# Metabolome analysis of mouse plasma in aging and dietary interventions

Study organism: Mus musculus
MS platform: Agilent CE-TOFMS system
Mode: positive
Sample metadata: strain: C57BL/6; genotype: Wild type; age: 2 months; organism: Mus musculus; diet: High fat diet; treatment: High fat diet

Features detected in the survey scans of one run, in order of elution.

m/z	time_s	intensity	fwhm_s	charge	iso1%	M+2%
66.917	8	3.4e3	9	-	-	-
67.209	10	2.9e3	4	-	-	-
69.000	10	4.4e3	3	-	-	-
182.033	10	2.8e3	7	-	-	-
66.851	13	3.6e3	7	-	-	-
67.342	13	2.5e3	9	-	-	-
68.020	14	4.0e3	8	-	-	-
66.024	16	8.7e3	5	-	-	-
67.025	16	3.3e3	9	-	-	-
66.907	18	3.3e3	5	-	-	-
134.997	18	3.6e3	13	-	-	-
68.018	19	4.1e3	7	-	-	-
66.926	20	3.4e3	5	-	-	-
182.033	20	2.7e3	17	-	-	-
83.149	21	2.9e3	13	-	-	-
66.860	23	3.6e3	7	-	-	-
297.238	24	2.5e3	5	-	-	-
66.738	26	3.9e3	4	-	-	-
135.002	26	3.4e3	11	-	-	-
66.230	27	8.5e3	7	-	-	-
64.980	28	2.5e3	8	-	-	-
107.069	30	4.1e3	6	-	-	-
66.253	31	7.8e3	4	-	-	-
425.219	32	6.9e3	28	-	-	-
68.021	32	3.9e3	14	-	-	-
165.002	32	2.6e3	4	-	-	-
297.245	32	2.6e3	14	-	-	-
67.351	32	2.5e3	6	-	-	-
107.072	32	3.7e3	3	-	-	-
135.002	32	3.3e3	4	-	-	-
51.106	33	2.7e3	23	-	-	-
66.436	34	5.6e3	4	-	-	-
66.794	34	3.6e3	3	-	-	-
67.256	34	2.8e3	7	-	-	-
66.343	36	6.4e3	3	-	-	-
151.095	36	3.9e3	7	-	-	-
83.149	36	2.8e3	28	-	-	-
66.530	37	4.8e3	7	-	-	-
66.028	38	8.5e3	9	-	-	-
425.220	38	6.5e3	6	-	-	-
66.644	38	4.7e3	5	-	-	-
65.846	39	1.1e4	8	-	-	-
107.069	40	3.9e3	7	-	-	-
68.018	40	3.8e3	5	-	-	-
68.998	41	5.0e3	46	-	-	-
165.002	42	3.1e3	9	-	-	-
66.606	44	4.5e3	6	-	-	-
151.091	44	3.9e3	11	-	-	-
267.228	45	2.7e3	23	-	-	-
182.033	45	2.7e3	29	-	-	-
425.220	46	6.3e3	18	-	-	-
68.022	46	3.8e3	7	-	-	-
162.990	46	3.1e3	11	-	-	-
117.010	46	2.6e3	21	-	-	-
67.304	47	2.6e3	7	-	-	-
66.549	48	4.9e3	4	-	-	-
65.827	49	1.2e4	6	-	-	-
151.096	50	4.0e3	4	-	-	-
66.785	51	3.9e3	6	-	-	-
93.053	52	3.4e3	22	-	-	-
66.015	52	8.4e3	7	-	-	-
93.049	52	3.3e3	5	-	-	-
107.072	53	3.9e3	15	-	-	-
66.813	53	3.7e3	7	-	-	-
67.002	53	3.2e3	12	-	-	-
67.025	54	3.4e3	5	-	-	-
385.291	54	2.5e3	14	-	-	-
64.018	54	4.1e3	109	-	-	-
162.995	54	2.7e3	10	-	-	-
67.266	54	2.6e3	5	-	-	-
66.662	55	4.2e3	3	-	-	-
68.015	55	3.7e3	5	-	-	-
65.958	57	9.0e3	13	-	-	-
66.780	57	3.7e3	4	-	-	-
162.990	58	2.9e3	15	-	-	-
134.997	58	3.4e3	23	-	-	-
297.239	58	2.6e3	19	-	-	-
165.058	60	2.8e3	32	-	-	-
107.072	60	3.6e3	6	-	-	-
165.002	64	2.7e3	28	-	-	-
425.213	64	6.7e3	17	-	-	-
297.245	65	2.6e3	17	-	-	-
162.995	66	2.7e3	5	-	-	-
425.220	66	7.3e3	7	-	-	-
68.018	67	3.9e3	5	-	-	-
66.846	67	3.6e3	3	-	-	-
83.149	68	2.8e3	8	-	-	-
66.230	68	8.0e3	5	-	-	-
66.352	68	6.3e3	9	-	-	-
107.072	68	3.5e3	4	-	-	-
65.930	69	1.0e4	6	-	-	-
66.615	70	4.6e3	7	-	-	-
69.000	71	4.8e3	13	-	-	-
117.010	71	2.9e3	29	-	-	-
297.239	72	2.8e3	10	-	-	-
135.002	72	3.5e3	4	-	-	-
66.484	73	5.4e3	6	-	-	-
97.203	74	2.6e3	3	-	-	-
425.213	76	6.5e3	8	-	-	-
107.069	76	3.8e3	11	-	-	-
67.275	76	2.6e3	5	-	-	-
64.984	76	2.6e3	4	-	-	-
68.022	79	3.9e3	4	-	-	-
107.073	79	3.9e3	8	-	-	-
134.997	80	3.2e3	8	-	-	-
162.991	82	2.9e3	8	-	-	-
93.052	84	2.8e3	13	-	-	-
51.106	84	2.6e3	31	-	-	-
182.033	84	2.6e3	4	-	-	-
425.213	86	6.7e3	3	-	-	-
107.069	86	3.8e3	5	-	-	-
83.149	86	2.8e3	12	-	-	-
68.997	90	5.7e3	26	-	-	-
107.073	90	3.6e3	4	-	-	-
297.239	90	2.8e3	21	-	-	-
66.446	91	5.6e3	5	-	-	-
162.991	91	3.0e3	11	-	-	-
66.860	92	3.5e3	7	-	-	-
267.228	92	2.6e3	15	-	-	-
65.996	93	8.8e3	7	-	-	-
197.229	95	2.5e3	18	-	-	-
297.245	96	2.6e3	15	-	-	-
66.639	96	4.5e3	7	-	-	-
67.200	96	3.0e3	3	-	-	-
93.049	96	2.9e3	10	-	-	-
183.211	96	2.6e3	105	-	-	-
66.024	97	8.8e3	7	-	-	-
97.216	97	2.6e3	5	-	-	-
65.986	99	8.8e3	5	-	-	-
68.022	100	4.1e3	17	-	-	-
67.166	100	3.5e3	7	-	-	-
457.346	100	2.6e3	11	-	-	-
66.549	100	5.1e3	5	-	-	-
69.000	103	4.8e3	5	-	-	-
134.997	103	4.2e3	19	-	-	-
67.257	104	2.9e3	6	-	-	-
182.038	104	2.8e3	9	-	-	-
425.213	106	6.6e3	23	-	-	-
68.996	106	5.3e3	8	-	-	-
66.314	108	7.0e3	14	-	-	-
107.072	108	3.7e3	20	-	-	-
83.149	108	3.2e3	23	-	-	-
51.105	108	2.6e3	19	-	-	-
66.236	109	8.5e3	4	-	-	-
66.992	110	3.1e3	7	-	-	-
297.239	110	2.9e3	7	-	-	-
66.205	112	9.3e3	6	-	-	-
369.301	113	4.4e3	108	-	-	-
134.996	113	4.3e3	9	-	-	-
425.220	115	6.4e3	3	-	-	-
66.455	115	5.6e3	6	-	-	-
67.021	116	3.2e3	8	-	-	-
87.080	116	2.7e3	14	-	-	-
97.216	116	2.5e3	5	-	-	-
66.253	118	7.7e3	10	-	-	-
162.996	118	2.9e3	6	-	-	-
117.010	118	2.8e3	41	-	-	-
162.991	118	3.4e3	11	-	-	-
165.003	118	3.3e3	59	-	-	-
165.059	118	3.1e3	105	-	-	-
107.069	120	4.4e3	7	-	-	-
93.049	120	3.1e3	9	-	-	-
65.921	123	9.7e3	4	-	-	-
385.291	123	2.6e3	79	-	-	-
65.884	126	1.1e4	7	-	-	-
67.304	126	2.7e3	5	-	-	-
67.266	126	2.8e3	6	-	-	-
134.997	127	3.6e3	6	-	-	-
67.002	127	3.0e3	5	-	-	-
66.413	128	5.9e3	9	-	-	-
425.220	130	6.8e3	12	-	-	-
162.996	131	2.5e3	9	-	-	-
74.136	132	2.5e3	9	-	-	-
67.257	133	2.7e3	6	-	-	-
66.253	134	7.6e3	8	-	-	-
134.997	134	4.3e3	10	-	-	-
87.080	135	2.6e3	42	-	-	-
122.058	136	7.0e3	379	-	-	-
66.029	138	8.6e3	11	-	-	-
66.258	140	7.6e3	5	-	-	-
68.020	142	4.2e3	11	-	-	-
67.025	142	3.4e3	5	-	-	-
165.002	143	2.8e3	10	-	-	-
66.898	144	3.5e3	3	-	-	-
162.995	144	3.2e3	27	-	-	-
97.211	144	2.6e3	7	-	-	-
425.220	145	6.8e3	8	-	-	-
66.361	147	6.3e3	11	-	-	-
66.399	147	6.1e3	5	-	-	-
66.634	147	4.2e3	4	-	-	-
66.455	148	5.7e3	4	-	-	-
425.213	148	6.8e3	15	-	-	-
75.079	148	6.0e3	155	-	-	-
67.175	148	3.3e3	5	-	-	-
93.052	148	2.9e3	25	-	-	-
182.033	149	3.0e3	83	-	-	-
66.799	150	3.6e3	5	-	-	-
107.069	152	3.6e3	15	-	-	-
66.822	153	3.9e3	7	-	-	-
66.860	153	3.4e3	5	-	-	-
66.879	153	3.4e3	7	-	-	-
66.230	154	8.2e3	6	-	-	-
425.220	154	6.6e3	5	-	-	-
68.023	154	3.9e3	9	-	-	-
66.446	154	5.5e3	4	-	-	-
64.017	155	4.4e3	85	-	-	-
135.002	155	3.8e3	5	-	-	-
66.974	155	3.2e3	7	-	-	-
457.346	155	2.8e3	6	-	-	-
66.249	156	7.6e3	9	-	-	-
68.071	158	2.8e3	7	-	-	-
425.213	160	6.6e3	9	-	-	-
117.010	161	2.8e3	27	-	-	-
134.997	162	3.6e3	8	-	-	-
97.216	162	2.6e3	12	-	-	-
162.991	162	2.7e3	4	-	-	-
66.230	163	8.1e3	9	-	-	-
68.019	163	3.8e3	7	-	-	-
297.239	163	2.9e3	33	-	-	-
67.380	164	2.6e3	15	-	-	-
135.002	168	4.0e3	5	-	-	-
66.206	169	9.5e3	13	-	-	-
66.314	169	6.7e3	6	-	-	-
165.003	169	2.9e3	17	-	-	-
65.869	170	1.1e4	6	-	-	-
66.253	170	8.1e3	5	-	-	-
66.681	170	4.1e3	3	-	-	-
162.990	170	3.2e3	9	-	-	-
67.025	170	3.2e3	5	-	-	-
425.219	171	7.4e3	18	-	-	-
66.521	171	5.0e3	3	-	-	-
68.020	171	3.8e3	6	-	-	-
377.330	171	3.4e3	257	-	-	-
107.069	174	4.0e3	8	-	-	-
65.958	174	9.5e3	5	-	-	-
66.371	174	6.4e3	12	-	-	-
66.709	174	4.1e3	7	-	-	-
162.995	176	2.9e3	18	-	-	-
66.394	176	6.0e3	5	-	-	-
66.418	177	6.0e3	7	-	-	-
107.072	177	3.9e3	33	-	-	-
66.917	182	3.3e3	6	-	-	-
297.245	182	2.7e3	4	-	-	-
51.105	182	2.7e3	95	-	-	-
182.038	183	3.0e3	7	-	-	-
87.042	184	3.2e3	295	-	-	-
117.010	184	2.7e3	24	-	-	-
425.213	185	6.6e3	19	-	-	-
66.813	188	3.7e3	6	-	-	-
66.653	188	4.3e3	7	-	-	-
68.016	189	3.8e3	12	-	-	-
369.301	190	4.7e3	76	-	-	-
66.954	190	3.2e3	9	-	-	-
425.220	191	6.8e3	19	-	-	-
83.149	191	3.4e3	38	-	-	-
134.997	192	4.3e3	23	-	-	-
68.023	192	3.9e3	7	-	-	-
162.990	192	3.2e3	16	-	-	-
165.003	192	2.9e3	14	-	-	-
67.138	192	4.2e3	5	-	-	-
116.997	192	4.0e3	7	-	-	-
165.059	193	2.9e3	12	-	-	-
297.239	195	2.6e3	27	-	-	-
66.314	196	6.8e3	8	-	-	-
182.038	196	2.6e3	7	-	-	-
67.021	198	3.2e3	10	-	-	-
107.073	200	3.9e3	19	-	-	-
117.006	202	2.7e3	3	-	-	-
311.255	204	4.8e3	231	-	-	-
66.563	206	5.1e3	7	-	-	-
66.319	206	6.5e3	5	-	-	-
67.304	206	2.6e3	3	-	-	-
66.709	207	4.1e3	7	-	-	-
68.022	207	4.0e3	12	-	-	-
65.958	208	9.4e3	4	-	-	-
68.997	208	5.8e3	70	-	-	-
134.997	208	3.7e3	15	-	-	-
65.902	210	1.0e4	5	-	-	-
64.980	211	2.6e3	5	-	-	-
162.991	212	2.9e3	14	-	-	-
65.911	215	9.7e3	5	-	-	-
66.019	215	8.5e3	5	-	-	-
68.021	215	4.0e3	9	-	-	-
93.049	215	2.9e3	6	-	-	-
74.136	216	2.7e3	6	-	-	-
117.010	216	2.6e3	41	-	-	-
425.213	218	6.6e3	26	-	-	-
413.324	218	3.8e3	101	-	-	-
68.997	222	5.6e3	15	-	-	-
97.211	222	3.8e3	13	-	-	-
385.291	224	2.6e3	41	-	-	-
162.996	224	2.7e3	9	-	-	-
67.366	226	2.5e3	8	-	-	-
66.766	227	3.8e3	3	-	-	-
66.997	227	3.1e3	6	-	-	-
69.000	229	5.0e3	9	-	-	-
65.893	232	9.7e3	5	-	-	-
64.019	232	3.5e3	7	-	-	-
66.945	232	3.1e3	3	-	-	-
182.033	234	3.2e3	223	-	-	-
97.212	235	2.6e3	7	-	-	-
97.216	236	2.5e3	4	-	-	-
66.230	236	8.0e3	7	-	-	-
68.018	236	4.1e3	16	-	-	-
87.080	236	3.0e3	27	-	-	-
377.323	237	3.5e3	6	-	-	-
66.832	238	3.7e3	13	-	-	-
65.958	240	9.0e3	5	-	-	-
66.212	240	9.3e3	6	-	-	-
66.352	241	6.1e3	7	-	-	-
83.149	242	3.0e3	38	-	-	-
65.911	243	1.0e4	9	-	-	-
66.333	244	6.4e3	5	-	-	-
64.016	244	3.8e3	11	-	-	-
162.996	244	2.9e3	13	-	-	-
97.202	244	2.5e3	4	-	-	-
97.212	246	2.6e3	5	-	-	-
97.172	246	3.9e3	32	-	-	-
66.969	246	3.1e3	5	-	-	-
64.984	246	2.8e3	6	-	-	-
66.870	248	3.7e3	7	-	-	-
93.049	249	2.8e3	8	-	-	-
66.418	250	5.9e3	4	-	-	-
162.995	253	2.9e3	10	-	-	-
134.997	254	4.1e3	41	-	-	-
64.019	254	3.9e3	9	-	-	-
66.427	254	5.7e3	5	-	-	-
297.245	257	2.5e3	13	-	-	-
66.253	258	7.5e3	7	-	-	-
117.010	258	2.7e3	22	-	-	-
165.004	260	2.7e3	9	-	-	-
162.991	262	3.2e3	17	-	-	-
369.302	262	4.5e3	60	-	-	-
68.076	263	2.6e3	7	-	-	-
66.860	264	3.5e3	9	-	-	-
297.239	264	2.8e3	15	-	-	-
385.291	264	2.8e3	125	-	-	-
267.229	266	2.6e3	13	-	-	-
66.502	266	5.1e3	5	-	-	-
66.959	268	3.2e3	4	-	-	-
67.025	270	3.2e3	5	-	-	-
66.230	271	8.2e3	5	-	-	-
65.935	272	9.8e3	9	-	-	-
66.474	272	5.2e3	7	-	-	-
66.024	272	8.7e3	7	-	-	-
165.059	272	3.4e3	19	-	-	-
68.015	273	3.9e3	13	-	-	-
369.295	274	4.0e3	6	-	-	-
425.213	277	7.1e3	73	-	-	-
67.002	277	3.1e3	5	-	-	-
457.346	277	2.9e3	7	-	-	-
93.049	278	3.0e3	7	-	-	-
67.021	279	3.2e3	7	-	-	-
134.996	280	4.0e3	13	-	-	-
457.353	280	2.8e3	14	-	-	-
267.229	281	2.5e3	9	-	-	-
165.003	282	2.6e3	4	-	-	-
369.302	283	4.5e3	77	-	-	-
83.149	283	3.0e3	23	-	-	-
68.998	285	5.3e3	71	-	-	-
66.841	286	3.5e3	6	-	-	-
64.979	286	2.8e3	11	-	-	-
51.105	288	2.6e3	40	-	-	-
66.686	288	4.4e3	9	-	-	-
107.069	289	3.7e3	5	-	-	-
68.019	291	3.9e3	14	-	-	-
66.249	292	7.9e3	5	-	-	-
66.884	292	3.5e3	3	-	-	-
153.008	292	5.4e3	379	-	-	-
162.991	292	3.9e3	13	-	-	-
369.295	293	4.5e3	5	-	-	-
134.997	293	4.3e3	12	-	-	-
165.059	293	3.8e3	49	-	-	-
93.049	294	2.9e3	10	-	-	-
66.029	294	8.7e3	17	-	-	-
66.860	296	3.5e3	9	-	-	-
66.024	297	9.0e3	11	-	-	-
457.351	298	2.8e3	13	-	-	-
87.079	298	2.6e3	37	-	-	-
117.011	298	2.6e3	6	-	-	-
107.073	299	3.9e3	25	-	-	-
66.427	301	5.7e3	6	-	-	-
68.023	302	4.0e3	15	-	-	-
65.977	304	9.0e3	7	-	-	-
66.258	304	7.4e3	7	-	-	-
425.220	304	6.5e3	9	-	-	-
66.634	304	4.3e3	7	-	-	-
65.986	304	9.0e3	7	-	-	-
151.090	305	4.4e3	331	-	-	-
66.955	305	3.2e3	5	-	-	-
97.171	306	8.7e3	62	-	-	-
97.212	306	5.6e3	15	-	-	-
87.042	306	3.6e3	80	-	-	-
83.149	306	3.2e3	17	-	-	-
93.052	306	3.0e3	33	-	-	-
162.991	308	3.4e3	27	-	-	-
64.017	308	4.0e3	89	-	-	-
116.986	309	4.8e3	374	-	-	-
68.067	310	2.8e3	6	-	-	-
117.010	311	2.8e3	25	-	-	-
